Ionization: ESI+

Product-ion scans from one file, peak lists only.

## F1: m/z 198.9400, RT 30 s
198.9401,1000

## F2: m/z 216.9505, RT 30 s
216.9507,1000

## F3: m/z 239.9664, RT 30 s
239.9666,1000

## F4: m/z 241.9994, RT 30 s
241.9996,1000

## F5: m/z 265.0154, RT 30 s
265.0156,1000

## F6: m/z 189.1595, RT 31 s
189.1594,1000

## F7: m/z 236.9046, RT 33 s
236.9047,1000

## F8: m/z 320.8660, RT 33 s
320.8660,1000

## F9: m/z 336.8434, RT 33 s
336.8435,1000

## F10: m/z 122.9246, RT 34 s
122.9246,1000

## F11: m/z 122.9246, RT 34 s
55.0185,340  57.0342,924  58.9983,293  68.0264,586  69.0342,356  81.0342,641  82.0145,689  86.0369,418  91.0955,298  96.9435,505  100.0248,1000  113.0087,607  115.0246,324  119.0191,505

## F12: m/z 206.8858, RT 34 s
96.9415,18  104.1072,76  122.9245,1000

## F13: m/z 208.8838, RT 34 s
206.8857,1000  208.8837,210

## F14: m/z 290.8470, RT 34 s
290.8469,1000

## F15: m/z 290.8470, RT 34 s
122.9245,1000  206.8854,111

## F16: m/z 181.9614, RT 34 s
181.9615,1000

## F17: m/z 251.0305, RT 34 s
251.0305,1000

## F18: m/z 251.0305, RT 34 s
96.9415,52  118.9408,82  155.8576,32  156.1106,34  190.9977,127  209.0084,206  216.7858,44  251.0299,1000

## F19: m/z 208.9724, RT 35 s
208.9724,1000

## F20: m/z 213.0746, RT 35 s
213.0747,1000

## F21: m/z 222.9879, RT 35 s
222.9880,1000

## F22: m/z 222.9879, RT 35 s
51.0748,191  54.0633,190  54.9440,190  96.9416,289  222.9882,1000

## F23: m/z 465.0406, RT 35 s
465.0405,1000

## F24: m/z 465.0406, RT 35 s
96.9397,117  96.9451,132  110.1420,76  122.9244,673  197.9695,85  276.0688,78  381.0786,1000  394.4737,90  435.4509,79  440.8017,87  447.0118,85

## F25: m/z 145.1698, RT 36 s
145.1698,1000

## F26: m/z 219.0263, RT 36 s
219.0263,1000

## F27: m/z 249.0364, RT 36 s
249.0365,1000

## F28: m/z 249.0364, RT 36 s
96.9402,372  96.9458,474  106.0530,257  129.0034,1000  143.0189,596  147.0141,455  221.0500,634

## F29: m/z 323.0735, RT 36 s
323.0735,1000

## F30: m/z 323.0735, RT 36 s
77.0999,84  94.9298,215  96.9409,104  96.9462,93  103.0001,89  171.9400,86  190.8905,469  230.9204,241  250.9104,194  323.0737,1000

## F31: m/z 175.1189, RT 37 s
175.1188,1000

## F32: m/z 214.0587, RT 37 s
214.0586,1000

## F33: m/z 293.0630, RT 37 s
293.0629,1000

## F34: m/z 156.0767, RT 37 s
156.0767,1000

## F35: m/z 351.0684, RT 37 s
351.0685,1000

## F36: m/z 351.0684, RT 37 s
53.3839,40  73.1641,43  96.9438,56  271.9349,42  351.0677,1000

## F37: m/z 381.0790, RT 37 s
381.0790,1000

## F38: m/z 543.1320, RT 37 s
543.1320,1000

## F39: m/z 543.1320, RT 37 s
87.0818,257  96.9399,497  96.9463,610  191.1835,264  213.7646,260  543.1345,1000

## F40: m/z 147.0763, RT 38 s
143.0816,27  147.0763,1000

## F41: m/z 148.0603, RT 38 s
144.0654,21  148.0603,1000

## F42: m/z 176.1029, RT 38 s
173.1035,33  176.1028,1000

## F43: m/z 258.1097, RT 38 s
258.1097,1000

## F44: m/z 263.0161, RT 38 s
263.0161,1000

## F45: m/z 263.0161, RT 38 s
89.9532,288  96.9411,1000  143.0190,332  152.8170,313  199.0914,318  258.0340,280  263.0158,629

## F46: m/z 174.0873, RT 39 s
170.0922,65  174.0872,1000

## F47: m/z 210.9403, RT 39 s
210.9403,1000

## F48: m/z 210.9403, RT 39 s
96.9423,1000  152.0014,382  165.1788,350  210.9393,448

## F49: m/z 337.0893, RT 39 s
337.0891,1000

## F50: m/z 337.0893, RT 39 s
87.0781,30  90.0168,27  96.9409,32  111.9049,24  155.0193,28  170.0837,25  217.0190,87  308.1555,24  319.0487,36  337.0889,1000

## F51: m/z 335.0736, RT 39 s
335.0736,1000

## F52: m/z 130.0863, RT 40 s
130.0863,1000

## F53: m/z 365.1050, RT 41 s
365.1051,1000

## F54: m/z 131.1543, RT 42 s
131.1543,1000

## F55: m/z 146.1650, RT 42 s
145.1698,635  146.1651,1000

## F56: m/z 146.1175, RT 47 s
146.1175,1000

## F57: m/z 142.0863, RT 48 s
142.0862,1000

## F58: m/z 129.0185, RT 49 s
129.0183,1000

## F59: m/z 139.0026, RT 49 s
139.0025,1000

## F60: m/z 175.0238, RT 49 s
175.0236,1000

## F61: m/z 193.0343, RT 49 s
189.0392,54  193.0342,1000

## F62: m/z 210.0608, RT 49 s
210.0607,1000

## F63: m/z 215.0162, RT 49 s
215.0159,1000
